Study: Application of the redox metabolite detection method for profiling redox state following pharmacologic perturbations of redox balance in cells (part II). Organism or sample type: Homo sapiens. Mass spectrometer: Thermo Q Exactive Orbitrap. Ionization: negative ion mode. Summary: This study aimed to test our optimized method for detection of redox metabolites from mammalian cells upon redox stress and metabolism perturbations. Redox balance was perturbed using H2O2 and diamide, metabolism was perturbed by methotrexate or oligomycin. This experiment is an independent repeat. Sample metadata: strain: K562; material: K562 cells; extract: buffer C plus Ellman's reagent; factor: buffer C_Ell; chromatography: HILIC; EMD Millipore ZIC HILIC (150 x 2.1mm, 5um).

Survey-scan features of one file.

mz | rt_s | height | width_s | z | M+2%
527.864 | 220 | 4.2e5 | 21 | - | -
84.975 | 220 | 3.7e5 | 13 | - | -
127.968 | 220 | 3.5e5 | 17 | - | -
81.988 | 220 | 2.5e5 | 15 | - | -
279.233 | 220 | 2.4e5 | 6 | - | -
126.986 | 220 | 2.3e5 | 9 | - | -
177.023 | 222 | 1.0e6 | 15 | - | -
856.884 | 222 | 9.4e5 | 19 | - | -
106.736 | 222 | 6.2e5 | 26 | - | -
200.956 | 222 | 5.7e5 | 19 | - | -
83.991 | 222 | 4.5e5 | 15 | - | -
109.987 | 222 | 4.3e5 | 19 | - | -
293.953 | 222 | 4.0e5 | 17 | - | -
375.941 | 222 | 1.5e5 | 9 | - | -
426.701 | 223 | 1.7e5 | 21 | - | -
153.007 | 224 | 7.5e5 | 28 | - | -
95.014 | 224 | 5.9e5 | 21 | - | -
125.997 | 224 | 4.9e5 | 19 | - | -
80.980 | 224 | 4.6e5 | 17 | - | -
157.077 | 224 | 4.5e5 | 11 | - | -
139.981 | 224 | 3.3e5 | 13 | - | -
258.977 | 224 | 2.4e5 | 4 | - | -
312.172 | 224 | 1.5e5 | 4 | - | -
302.967 | 225 | 6.9e5 | 22 | - | -
143.108 | 226 | 1.1e6 | 45 | - | -
141.955 | 226 | 8.1e5 | 19 | - | -
109.983 | 226 | 7.1e5 | 26 | - | -
383.951 | 226 | 5.4e5 | 14 | - | -
111.986 | 226 | 4.6e5 | 9 | - | -
431.932 | 226 | 3.8e5 | 19 | - | -
308.960 | 226 | 3.1e5 | 11 | - | -
187.960 | 228 | 1.0e6 | 21 | - | -
430.940 | 228 | 1.0e6 | 11 | - | -
844.898 | 228 | 1.0e6 | 11 | - | -
92.014 | 228 | 9.6e5 | 26 | - | -
342.097 | 228 | 7.0e5 | 3 | - | -
384.943 | 228 | 5.8e5 | 15 | - | -
136.994 | 228 | 5.2e5 | 90 | - | -
263.954 | 228 | 3.1e5 | 4 | - | -
295.964 | 228 | 2.3e5 | 23 | - | -
108.995 | 230 | 9.5e5 | 19 | - | -
154.993 | 230 | 7.6e5 | 19 | - | -
495.893 | 230 | 3.2e5 | 11 | - | -
105.022 | 233 | 1.0e6 | 28 | - | -
290.105 | 233 | 5.4e5 | 16 | - | -
277.995 | 235 | 1.0e6 | 3 | - | -
92.998 | 237 | 8.8e5 | 8 | - | -
311.168 | 237 | 8.7e5 | 6 | - | -
241.974 | 237 | 7.0e5 | 13 | - | -
246.985 | 249 | 9.6e5 | 6 | - | -
258.497 | 263 | 4.6e5 | 8 | - | -
258.548 | 272 | 4.8e5 | 11 | - | -
258.996 | 285 | 7.0e5 | 9 | - | -
258.095 | 288 | 1.0e6 | 5 | - | -
395.053 | 288 | 8.2e5 | 15 | - | -
234.977 | 288 | 6.3e5 | 7 | - | -
382.966 | 290 | 9.5e5 | 11 | - | -
396.934 | 290 | 7.2e5 | 8 | - | -
594.979 | 290 | 4.1e5 | 4 | - | -
685.205 | 290 | 4.0e5 | 13 | - | -
395.015 | 292 | 8.7e5 | 17 | - | -
307.004 | 292 | 6.7e5 | 8 | - | -
625.952 | 292 | 4.3e5 | 11 | - | -
309.108 | 292 | 2.8e5 | 6 | - | -
394.760 | 294 | 6.6e5 | 12 | - | -
421.227 | 294 | 5.3e5 | 9 | - | -
394.893 | 294 | 4.6e5 | 8 | - | -
257.873 | 294 | 4.3e5 | 16 | - | -
322.988 | 294 | 4.0e5 | 9 | - | -
372.957 | 294 | 4.0e5 | 8 | - | -
306.967 | 296 | 8.4e5 | 8 | - | -
283.264 | 296 | 6.0e5 | 11 | - | -
228.996 | 296 | 4.7e5 | 9 | - | -
197.977 | 296 | 4.3e5 | 11 | - | -
494.891 | 297 | 9.0e5 | 29 | 1 | -
325.185 | 298 | 6.1e5 | 29 | - | -
229.011 | 298 | 3.4e5 | 6 | - | -
261.989 | 298 | 3.0e5 | 12 | - | -
115.076 | 300 | 7.6e5 | 138 | - | -
227.202 | 300 | 3.9e5 | 9 | - | -
259.963 | 300 | 2.6e5 | 13 | - | -
339.200 | 303 | 4.2e5 | 5 | - | -
159.985 | 303 | 3.9e5 | 11 | - | -
173.007 | 303 | 2.7e5 | 15 | - | -
427.940 | 303 | 2.4e5 | 11 | - | -
395.179 | 304 | 2.7e5 | 6 | - | -
123.999 | 305 | 3.8e5 | 26 | - | -
584.977 | 305 | 2.3e5 | 6 | - | -
592.002 | 305 | 2.0e5 | 11 | - | -
278.984 | 305 | 1.8e5 | 6 | - | -
246.018 | 307 | 9.1e5 | 30 | - | -
196.041 | 307 | 6.1e5 | 26 | - | -
199.022 | 307 | 3.8e5 | 11 | - | -
247.011 | 307 | 3.3e5 | 18 | - | -
214.987 | 307 | 2.6e5 | 9 | - | -
124.987 | 307 | 1.9e5 | 11 | - | -
271.035 | 307 | 1.9e5 | 6 | - | -
382.965 | 307 | 1.4e5 | 6 | - | -
270.042 | 308 | 4.7e5 | 30 | - | -
255.233 | 309 | 8.4e5 | 93 | - | -
158.998 | 309 | 4.3e5 | 9 | - | -
226.083 | 309 | 2.9e5 | 7 | - | -
91.040 | 311 | 6.1e5 | 9 | - | -
275.001 | 311 | 3.6e5 | 9 | - | -
84.331 | 311 | 3.6e5 | 28 | - | -
228.001 | 311 | 3.6e5 | 13 | - | -
316.040 | 311 | 3.2e5 | 24 | - | -
275.029 | 311 | 3.0e5 | 9 | - | -
342.097 | 311 | 2.7e5 | 6 | - | -
395.174 | 311 | 2.5e5 | 5 | - | -
244.008 | 311 | 2.2e5 | 9 | - | -
385.979 | 311 | 2.0e5 | 4 | - | -
336.020 | 311 | 1.7e5 | 19 | - | -
326.188 | 311 | 1.3e5 | 11 | - | -
274.997 | 312 | 4.1e5 | 11 | - | -
394.751 | 312 | 1.3e5 | 13 | - | -
103.040 | 313 | 9.5e5 | 19 | - | -
84.332 | 313 | 4.9e5 | 32 | - | -
122.001 | 313 | 3.2e5 | 21 | - | -
286.919 | 313 | 2.0e5 | 9 | - | -
253.218 | 313 | 1.9e5 | 13 | - | -
394.762 | 313 | 1.8e5 | 11 | - | -
90.750 | 313 | 1.4e5 | 11 | - | -
294.179 | 313 | 1.1e5 | 6 | - | -
123.009 | 315 | 2.9e5 | 21 | - | -
362.975 | 315 | 2.9e5 | 11 | - | -
228.024 | 315 | 2.6e5 | 4 | - | -
178.992 | 315 | 2.1e5 | 11 | - | -
284.268 | 315 | 1.0e5 | 4 | - | -
675.173 | 316 | 6.9e4 | 19 | - | -
761.971 | 317 | 8.5e5 | 36 | - | -
187.022 | 317 | 4.6e5 | 28 | - | -
218.024 | 317 | 3.4e5 | 11 | - | -
123.015 | 317 | 2.6e5 | 21 | - | -
282.252 | 317 | 2.3e5 | 23 | - | -
606.054 | 317 | 1.8e5 | 6 | - | -
382.965 | 317 | 1.5e5 | 13 | - | -
321.000 | 317 | 1.4e5 | 6 | - | -
418.942 | 317 | 1.3e5 | 6 | - | -
213.982 | 317 | 1.2e5 | 9 | - | -
277.944 | 317 | 1.2e5 | 6 | - | -
336.328 | 317 | 1.2e5 | 6 | - | -
422.231 | 317 | 1.2e5 | 6 | - | -
626.955 | 317 | 1.0e5 | 6 | - | -
130.092 | 320 | 6.7e5 | 15 | - | -
131.084 | 320 | 6.4e5 | 15 | - | -
81.046 | 320 | 6.3e5 | 49 | - | -
593.978 | 320 | 2.7e5 | 27 | - | -
275.029 | 320 | 2.5e5 | 11 | - | -
182.010 | 320 | 2.4e5 | 17 | - | -
99.009 | 320 | 2.2e5 | 13 | - | -
493.121 | 320 | 1.5e5 | 7 | - | -
366.996 | 320 | 1.4e5 | 11 | - | -
460.902 | 320 | 1.2e5 | 6 | - | -
261.010 | 320 | 1.1e5 | 13 | - | -
264.161 | 320 | 1.0e5 | 11 | - | -
288.918 | 320 | 7.6e4 | 4 | - | -
132.092 | 322 | 4.6e5 | 17 | - | -
425.990 | 322 | 3.2e5 | 18 | - | -
80.780 | 322 | 2.9e5 | 23 | - | -
351.012 | 322 | 2.6e5 | 9 | - | -
80.779 | 322 | 2.5e5 | 23 | - | -
87.045 | 322 | 2.3e5 | 9 | - | -
587.997 | 322 | 2.3e5 | 36 | - | -
84.444 | 322 | 1.6e5 | 13 | - | -
274.994 | 322 | 1.5e5 | 13 | - | -
394.756 | 322 | 1.4e5 | 9 | - | -
250.145 | 322 | 1.2e5 | 8 | - | -
384.976 | 324 | 1.0e6 | 35 | - | -
780.952 | 324 | 8.5e5 | 34 | - | -
147.030 | 324 | 5.7e5 | 19 | - | -
235.170 | 324 | 1.7e5 | 11 | - | -
337.013 | 324 | 1.4e5 | 9 | - | -
340.204 | 324 | 1.3e5 | 15 | - | -
460.970 | 324 | 1.1e5 | 13 | - | -
588.991 | 324 | 9.6e4 | 17 | - | -
380.987 | 324 | 9.0e4 | 9 | - | -
555.022 | 326 | 9.9e5 | 19 | 1 | -
586.994 | 326 | 9.1e5 | 39 | - | -
462.919 | 326 | 4.8e5 | 16 | 1 | -
748.980 | 326 | 3.8e5 | 13 | - | -
584.978 | 326 | 2.9e5 | 29 | - | -
802.934 | 326 | 2.9e5 | 24 | - | -
417.951 | 326 | 2.3e5 | 29 | - | -
297.153 | 326 | 1.8e5 | 19 | - | -
428.933 | 326 | 1.1e5 | 6 | - | -
400.949 | 326 | 9.9e4 | 6 | - | -
89.047 | 328 | 7.7e5 | 13 | - | -
263.041 | 328 | 5.8e5 | 27 | - | -
89.013 | 328 | 5.5e5 | 11 | - | -
367.007 | 328 | 2.2e5 | 6 | - | -
245.030 | 328 | 2.1e5 | 11 | - | -
320.007 | 328 | 1.5e5 | 6 | - | -
258.079 | 328 | 1.3e5 | 6 | - | -
223.028 | 328 | 1.2e5 | 6 | - | -
394.878 | 328 | 7.8e4 | 6 | - | -
265.148 | 328 | 7.6e4 | 6 | - | -
71.014 | 330 | 8.6e5 | 32 | - | -
233.155 | 330 | 2.1e5 | 13 | - | -
168.082 | 330 | 1.9e5 | 13 | - | -
